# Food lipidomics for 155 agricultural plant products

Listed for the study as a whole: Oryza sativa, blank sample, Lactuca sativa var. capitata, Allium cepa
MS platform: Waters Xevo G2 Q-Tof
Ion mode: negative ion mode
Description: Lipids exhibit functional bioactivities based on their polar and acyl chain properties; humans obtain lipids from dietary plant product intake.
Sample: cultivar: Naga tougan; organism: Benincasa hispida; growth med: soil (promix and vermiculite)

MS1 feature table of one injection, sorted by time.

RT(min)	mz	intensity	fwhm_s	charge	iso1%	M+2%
7.85	124.050	2.6e2	5	-	-	-
7.86	670.470	3.6e2	3	-	-	-
7.86	322.716	3.1e2	4	-	-	-
7.86	696.476	2.3e2	3	-	-	-
7.87	257.822	3.5e2	6	-	-	-
7.87	255.823	3.1e2	4	-	-	-
7.87	137.034	2.7e2	3	-	-	-
7.87	969.775	2.1e2	4	-	-	-
7.87	136.050	2.1e2	3	-	-	-
7.88	937.542	7.8e2	8	-	-	-
7.90	221.847	4.1e2	6	-	-	-
7.90	121.041	2.2e2	6	-	-	-
7.91	142.882	2.8e2	2	-	-	-
7.91	324.716	2.2e2	2	-	-	-
7.91	255.825	3.1e2	3	-	-	-
7.91	698.490	2.8e2	3	-	-	-
7.91	101.937	2.5e2	6	-	-	-
7.91	162.841	1.9e2	4	-	-	-
7.92	938.546	2.8e2	3	-	-	-
7.92	124.055	2.4e2	2	-	-	-
7.92	187.947	2.2e2	2	-	-	-
7.93	219.843	3.4e2	2	-	-	-
7.94	199.807	6.3e2	12	-	-	-
7.94	134.036	4.3e2	1	-	-	-
7.94	107.027	2.0e2	3	-	-	-
7.94	299.209	3.9e2	3	1	31	-
7.94	696.468	3.4e2	2	-	-	-
7.94	951.507	2.4e2	2	-	-	-
7.94	144.922	2.3e2	2	-	-	-
7.94	693.452	6.0e2	4	-	-	-
7.94	691.437	5.9e2	6	-	-	-
7.94	148.054	2.8e2	2	-	-	-
7.95	299.198	4.9e2	4	-	-	-
7.95	535.543	3.6e2	2	-	-	-
7.96	707.693	5.9e2	3	-	-	-
7.96	836.564	2.4e2	2	-	-	-
7.97	123.058	2.7e2	4	-	-	-
7.97	159.976	3.9e2	2	-	-	-
7.98	695.464	4.7e2	10	-	-	-
7.98	135.054	3.6e2	2	-	-	-
7.98	834.578	5.7e2	3	-	-	-
7.98	971.793	4.0e2	3	-	-	-
7.98	243.898	3.5e2	2	-	-	-
7.98	124.053	3.1e2	3	-	-	-
7.98	322.713	2.0e2	3	-	-	-
7.99	137.033	4.2e2	2	-	-	-
7.99	961.764	2.0e2	3	-	-	-
7.99	972.788	3.0e2	3	-	-	-
7.99	159.980	2.8e2	2	-	-	-
8.00	134.897	2.6e2	2	-	-	-
8.00	138.021	2.2e2	1	-	-	-
8.00	695.476	4.1e2	3	-	-	-
8.01	299.205	5.9e2	4	-	-	-
8.01	144.882	5.1e2	3	-	-	-
8.01	127.054	3.1e2	2	-	-	-
8.02	691.447	3.8e2	3	-	-	-
8.02	694.464	3.3e2	6	-	-	-
8.02	107.028	3.2e2	1	-	-	-
8.02	754.443	2.3e2	2	-	-	-
8.02	696.465	2.1e2	3	-	-	-
8.02	145.928	3.3e2	1	-	-	-
8.03	219.848	5.0e2	5	-	-	-
8.03	756.446	2.9e2	5	-	-	-
8.03	939.530	2.3e2	5	-	-	-
8.04	758.460	3.8e2	2	-	-	-
8.04	136.048	3.2e2	1	-	-	-
8.04	162.839	2.5e2	2	-	-	-
8.04	322.723	2.3e2	2	-	-	-
8.05	130.044	2.4e2	1	-	-	-
8.06	938.544	4.3e2	3	-	-	-
8.06	146.967	2.2e2	2	-	-	-
8.06	937.555	4.0e2	3	-	-	-
8.06	951.522	2.2e2	2	-	-	-
8.06	187.949	2.2e2	3	-	-	-
8.07	134.035	2.2e2	3	-	-	-
8.07	693.454	7.7e2	5	-	-	-
8.07	937.532	3.3e2	3	-	-	-
8.08	159.977	2.3e2	2	-	-	-
8.08	802.568	2.0e2	2	-	-	-
8.08	748.618	2.8e2	5	-	-	-
8.08	732.444	2.0e2	3	-	-	-
8.09	549.567	5.7e2	2	-	-	-
8.09	706.692	2.7e2	2	-	-	-
8.09	734.470	2.1e2	3	-	-	-
8.09	694.464	4.3e2	1	-	-	-
8.10	180.842	6.7e2	8	-	-	-
8.10	142.883	2.7e2	3	-	-	-
8.11	144.885	2.6e2	2	-	-	-
8.11	951.519	3.4e2	2	-	-	-
8.11	136.055	2.7e2	1	-	-	-
8.11	146.963	2.6e2	3	-	-	-
8.11	122.037	2.5e2	4	-	-	-
8.11	670.454	4.2e2	3	-	-	-
8.12	695.462	5.2e2	7	-	-	-
8.12	697.483	3.3e2	3	-	-	-
8.12	160.895	2.0e2	1	-	-	-
8.14	672.469	4.0e2	2	-	-	-
8.14	162.893	2.4e2	2	-	-	-
8.14	691.435	4.3e2	2	-	-	-
8.14	732.442	2.4e2	1	-	-	-
8.15	148.055	3.9e2	3	-	-	-
8.15	134.895	2.4e2	2	-	-	-
8.15	937.541	6.7e2	2	-	-	-
8.15	219.844	3.2e2	2	-	-	-
8.16	695.468	5.3e2	3	-	-	-
8.16	692.452	2.6e2	2	-	-	-
8.18	219.852	4.1e2	3	-	-	-
8.19	199.807	3.8e2	4	-	-	-
8.19	113.004	1.9e2	2	-	-	-
8.20	133.041	3.4e2	1	-	-	-
8.21	719.700	5.6e2	6	-	-	-
8.21	870.628	2.5e2	4	-	-	-
8.21	938.541	4.4e2	2	-	-	-
8.21	142.886	3.6e2	4	-	-	-
8.21	299.205	6.9e2	2	-	-	-
8.21	134.039	3.1e2	3	-	-	-
8.22	691.432	5.4e2	5	-	-	-
8.23	697.493	4.0e2	4	-	-	-
8.23	107.026	2.3e2	2	-	-	-
8.23	171.064	2.0e2	2	-	-	-
8.23	672.475	3.2e2	5	1	55	-
8.23	139.006	2.1e2	3	-	-	-
8.24	320.724	3.7e2	2	-	-	-
8.24	699.505	3.2e2	2	-	-	-
8.24	187.943	3.0e2	3	-	-	-
8.24	134.034	3.3e2	3	-	-	-
8.25	299.202	4.5e2	3	-	-	-
8.25	137.038	2.6e2	2	-	-	-
8.25	142.883	2.4e2	4	-	-	-
8.25	219.848	4.5e2	4	-	-	-
8.25	148.053	3.2e2	3	-	-	-
8.25	951.516	2.4e2	3	-	-	-
8.26	696.465	2.8e2	2	-	-	-
8.26	692.429	2.2e2	3	-	-	-
8.26	695.472	6.1e2	4	-	-	-
8.26	221.845	3.2e2	3	-	-	-
8.26	123.056	3.2e2	4	-	-	-
8.26	720.697	2.7e2	2	-	-	-
8.26	255.829	2.0e2	2	-	-	-
8.27	146.969	3.1e2	2	-	-	-
8.27	159.980	2.3e2	5	-	-	-
8.27	106.042	2.2e2	5	-	-	-
8.27	107.026	2.0e2	1	-	-	-
8.28	146.964	3.1e2	1	-	-	-
8.28	162.843	2.6e2	2	-	-	-
8.29	939.537	3.6e2	2	-	-	-
8.29	255.819	2.6e2	2	-	-	-
8.29	136.051	2.0e2	2	-	-	-
8.30	320.718	3.2e2	2	-	-	-
8.30	693.448	7.7e2	4	-	-	-
8.30	123.023	2.2e2	1	-	-	-
8.31	430.628	2.5e2	3	-	-	-
8.31	324.713	2.1e2	3	-	-	-
8.32	691.438	3.2e2	3	-	-	-
8.32	221.842	2.2e2	4	-	-	-
8.32	692.428	3.1e2	2	-	-	-
8.32	938.543	2.3e2	2	-	-	-
8.32	732.447	2.2e2	3	-	-	-
8.32	219.842	3.8e2	2	-	-	-
8.33	494.111	4.6e2	3	-	-	-
8.33	226.904	2.1e2	3	-	-	-
8.33	157.933	2.9e2	1	-	-	-
8.34	693.454	6.0e2	6	1	68	-
8.34	870.613	2.2e2	2	-	-	-
8.34	695.463	5.3e2	3	-	-	-
8.34	146.965	2.1e2	2	-	-	-
8.34	733.700	2.4e2	2	-	-	-
8.35	144.882	3.9e2	4	-	-	-
8.35	129.020	2.2e2	2	-	-	-
8.35	139.008	3.0e2	1	-	-	-
8.36	485.279	2.8e2	2	-	-	-
8.36	565.592	2.7e2	2	-	-	-
8.36	1019.814	2.2e2	2	1	78	-
8.36	121.039	4.3e2	2	-	-	-
8.37	221.846	4.5e2	2	-	-	-
8.37	320.715	3.2e2	5	-	-	-
8.37	670.457	4.3e2	9	-	-	-
8.37	428.636	3.2e2	2	-	-	-
8.38	137.006	3.1e2	1	-	-	-
8.38	695.469	6.4e2	2	-	-	-
8.38	109.036	6.4e2	1	-	-	-
8.38	101.934	3.3e2	3	-	-	-
8.39	123.058	2.8e2	1	-	-	-
8.39	939.536	2.6e2	4	-	-	-
8.40	257.825	2.0e2	3	-	-	-
8.40	199.806	5.8e2	3	-	-	-
8.40	219.844	4.7e2	3	-	-	-
8.40	736.727	2.2e2	4	-	-	-
8.41	142.889	3.9e2	2	-	-	-
8.41	485.282	2.0e2	3	-	-	-
8.41	299.205	6.3e2	3	-	-	-
8.41	124.049	2.7e2	4	-	-	-
8.41	142.876	2.6e2	2	-	-	-
8.42	136.051	5.9e2	2	-	-	-
8.42	779.712	2.6e2	2	-	-	-
8.42	255.827	2.4e2	2	-	-	-
8.42	144.877	4.6e2	3	-	-	-
8.42	696.469	3.5e2	2	-	-	-
8.42	695.459	3.0e2	2	-	-	-
8.42	146.965	2.8e2	4	-	-	-
8.42	101.939	2.1e2	2	-	-	-
8.43	692.450	3.2e2	2	-	-	-
8.43	769.675	3.6e2	5	-	-	-
8.44	485.291	2.4e2	2	-	-	-
8.44	182.841	1.9e2	5	-	-	-
8.44	146.970	3.9e2	2	-	-	-
8.44	136.054	3.1e2	2	-	-	-
8.44	134.894	2.0e2	3	-	-	-
8.44	180.861	2.0e2	2	-	-	-
8.45	672.483	2.6e2	3	-	-	-
8.45	134.037	2.5e2	3	-	-	-
8.45	693.451	5.8e2	2	-	-	-
8.46	563.590	2.3e2	2	-	-	-
8.46	694.444	3.3e2	2	-	-	-
8.46	779.720	3.0e2	1	-	-	-
8.46	697.483	4.4e2	1	-	-	-
8.47	106.043	2.4e2	6	-	-	-
8.47	138.024	2.0e2	3	-	-	-
8.47	135.043	2.0e2	2	-	-	-
8.48	695.472	5.1e2	3	-	-	-
8.48	159.972	2.1e2	3	-	-	-
8.48	123.055	3.4e2	1	-	-	-
8.48	1021.827	2.1e2	4	-	-	-
8.49	322.717	4.5e2	3	-	-	-
8.49	320.720	2.3e2	3	-	-	-
8.50	195.814	5.5e2	2	-	-	-
8.50	938.536	2.9e2	4	-	-	-
8.50	121.039	1.9e2	3	-	-	-
8.51	693.456	5.8e2	3	-	-	-
8.51	756.450	2.6e2	2	-	-	-
8.51	107.024	2.1e2	3	-	-	-
8.51	243.902	2.0e2	3	-	-	-
8.52	137.031	2.3e2	2	-	-	-
8.53	937.544	4.9e2	2	-	-	-
8.53	756.468	2.5e2	2	-	-	-
8.53	255.825	2.1e2	4	-	-	-
8.54	148.052	2.3e2	1	-	-	-
8.54	130.042	2.1e2	2	-	-	-
8.54	187.942	2.9e2	3	-	-	-
8.54	954.525	4.5e2	1	-	-	-
8.54	146.966	3.4e2	4	-	-	-
8.55	320.717	4.2e2	2	-	-	-
8.55	159.975	3.4e2	2	-	-	-
8.56	106.042	3.1e2	3	-	-	-
8.56	142.882	2.7e2	4	-	-	-
8.56	136.052	2.3e2	3	-	-	-
8.56	299.205	5.0e2	3	-	-	-
8.56	691.438	4.9e2	5	-	-	-
8.56	670.462	4.5e2	3	-	-	-
8.56	199.807	4.5e2	4	-	-	-
8.56	937.530	2.7e2	2	-	-	-
8.57	691.442	6.0e2	4	1	53	-
8.57	195.811	7.2e2	3	-	-	-
8.57	694.452	3.1e2	2	-	-	-
8.58	134.039	3.6e2	2	-	-	-
8.58	485.286	3.1e2	2	-	-	-
8.58	699.499	2.4e2	2	-	-	-
8.59	692.437	3.5e2	3	-	-	-
8.59	734.473	2.2e2	1	-	-	-
8.59	755.436	2.4e2	2	-	-	-
8.60	219.842	4.0e2	2	-	-	-
8.60	672.473	3.8e2	4	-	-	-
8.60	756.439	2.7e2	3	-	-	-
8.60	101.933	2.4e2	2	-	-	-
8.60	142.885	2.2e2	2	-	-	-
8.61	320.721	3.6e2	2	-	-	-
8.61	938.538	3.0e2	2	-	-	-
8.61	144.881	3.1e2	3	-	-	-
8.61	697.483	2.3e2	5	-	-	-
8.62	299.200	6.4e2	4	-	-	-
8.62	939.543	2.3e2	2	-	-	-
8.62	138.021	2.0e2	3	-	-	-
8.63	696.469	2.0e2	1	-	-	-
8.63	243.952	2.0e2	2	-	-	-
8.64	134.038	2.6e2	2	-	-	-
8.64	748.742	2.1e2	4	-	-	-
8.64	157.934	3.0e2	1	-	-	-
8.64	817.680	2.3e2	2	1	57	-
8.64	219.847	3.4e2	1	-	-	-
8.66	106.042	3.4e2	2	-	-	-
8.66	841.576	2.5e2	3	-	-	-
8.66	732.453	2.1e2	1	-	-	-
8.67	299.205	5.2e2	2	-	-	-
8.67	747.742	2.3e2	1	-	-	-
8.67	670.457	2.3e2	2	-	-	-
8.67	122.035	2.3e2	1	-	-	-
8.67	300.208	2.0e2	3	-	-	-
8.67	748.725	3.1e2	4	-	-	-
8.67	870.642	2.1e2	2	-	-	-
8.68	219.844	4.6e2	2	-	-	-
8.68	669.458	7.4e2	3	-	-	-
8.68	694.465	2.8e2	2	-	-	-
8.68	322.714	2.0e2	3	-	-	-
8.69	134.037	2.9e2	2	-	-	-
8.69	695.466	4.1e2	3	-	-	-
8.69	127.052	3.0e2	3	-	-	-
8.70	142.880	4.8e2	1	-	-	-
8.70	938.537	3.7e2	2	-	-	-
8.70	756.460	2.8e2	2	-	-	-
8.71	695.478	5.2e2	2	-	-	-
8.71	694.444	3.2e2	2	-	-	-
8.71	697.492	2.8e2	1	-	-	-
8.71	672.469	2.6e2	4	-	-	-
8.71	951.509	2.3e2	2	-	-	-
8.71	299.201	6.1e2	2	-	-	-
8.71	937.533	3.4e2	5	-	-	-
8.71	756.433	2.1e2	2	-	-	-
8.72	199.810	3.7e2	3	-	-	-
8.72	320.717	3.0e2	3	-	-	-
8.73	692.446	2.5e2	4	-	-	-
8.74	136.051	2.9e2	2	-	-	-
8.74	694.461	2.2e2	2	-	-	-
8.74	221.845	3.3e2	3	-	-	-
8.75	951.527	2.2e2	3	-	-	-
8.76	219.848	4.6e2	4	-	-	-
8.76	691.441	3.3e2	8	-	-	-
8.76	142.884	2.8e2	1	-	-	-
8.77	1047.838	2.3e2	3	1	78	-
8.77	318.715	2.1e2	4	-	-	-
8.78	754.437	3.8e2	2	-	-	-
8.78	121.042	2.0e2	2	-	-	-
8.79	124.052	2.4e2	2	-	-	-
8.79	320.715	3.1e2	2	-	-	-
8.79	146.968	4.2e2	1	-	-	-
8.79	187.942	2.7e2	2	-	-	-
8.79	946.770	2.5e2	3	-	-	-
8.79	696.478	2.5e2	2	-	-	-
8.80	107.027	3.7e2	2	-	-	-
8.80	948.791	2.5e2	2	-	-	-
8.80	101.935	2.1e2	6	-	-	-
8.80	938.528	3.7e2	4	-	-	-
8.81	127.050	2.1e2	2	-	-	-
8.81	691.432	4.3e2	5	-	-	-
8.81	204.942	2.8e2	3	-	-	-
8.81	199.809	2.7e2	2	-	-	-
8.81	324.708	2.1e2	2	-	-	-
8.82	121.040	2.5e2	6	-	-	-
8.82	123.058	2.2e2	4	-	-	-
8.82	106.040	2.4e2	2	-	-	-
8.82	257.815	2.3e2	4	-	-	-
8.83	670.453	3.4e2	3	-	-	-
8.83	592.606	3.2e2	2	-	-	-
8.83	800.543	2.2e2	2	-	-	-
8.83	148.053	2.9e2	2	-	-	-
8.83	673.474	2.6e2	3	-	-	-
8.83	159.977	2.3e2	2	-	-	-
8.84	106.043	4.0e2	2	-	-	-
8.85	322.718	3.4e2	2	-	-	-
8.85	732.449	2.8e2	3	-	-	-
8.85	695.463	6.9e2	9	-	-	-
8.85	320.720	2.7e2	3	-	-	-
8.86	485.285	2.0e2	2	-	-	-
8.86	694.455	3.6e2	1	-	-	-
8.86	696.457	3.3e2	2	-	-	-
8.86	797.723	2.3e2	2	-	-	-
8.87	299.205	6.4e2	7	-	-	-
8.87	951.523	4.1e2	2	-	-	-
8.87	763.732	4.0e2	3	-	-	-
8.87	146.965	3.2e2	3	-	-	-
8.87	937.533	5.1e2	5	-	-	-
8.88	182.842	2.0e2	2	-	-	-
8.89	255.824	2.1e2	3	-	-	-
8.89	199.807	4.8e2	4	-	-	-
8.89	946.767	4.0e2	4	-	-	-
8.89	485.287	2.4e2	1	-	-	-
8.89	219.847	4.1e2	5	-	-	-
8.89	754.440	2.0e2	3	-	-	-
8.90	693.450	6.4e2	15	-	-	-
8.90	695.471	5.3e2	4	-	-	-
8.90	134.038	4.2e2	2	-	-	-
8.90	221.844	4.1e2	1	-	-	-
8.90	136.052	2.4e2	1	-	-	-
8.90	938.546	3.4e2	5	-	-	-
8.90	107.025	2.7e2	1	-	-	-
8.90	110.042	1.9e2	3	-	-	-
8.91	670.457	4.0e2	3	-	-	-
8.91	204.940	2.4e2	3	-	-	-
8.91	939.536	2.6e2	2	-	-	-
8.92	693.461	4.8e2	3	-	-	-
8.92	694.461	3.7e2	1	-	-	-
8.92	195.812	7.6e2	10	-	-	-
8.92	842.525	3.9e2	2	-	-	-
8.93	691.427	2.8e2	3	-	-	-
8.94	197.811	7.3e2	3	-	-	-
8.94	123.063	2.5e2	1	-	-	-
8.94	324.717	2.3e2	2	-	-	-
8.94	136.051	4.4e2	2	-	-	-
8.94	672.468	3.0e2	3	-	-	-
8.95	695.461	3.8e2	5	-	-	-
8.95	142.880	2.8e2	2	-	-	-
8.96	299.200	6.7e2	5	-	-	-
8.96	123.058	3.1e2	2	-	-	-
8.96	322.717	3.1e2	2	-	-	-
8.97	695.448	4.7e2	2	-	-	-
8.97	756.451	3.6e2	2	-	-	-
8.97	734.457	2.7e2	2	-	-	-
8.97	673.482	2.6e2	3	-	-	-
8.97	137.032	4.1e2	2	-	-	-
8.97	732.441	2.0e2	2	-	-	-
8.98	938.537	2.8e2	3	-	-	-
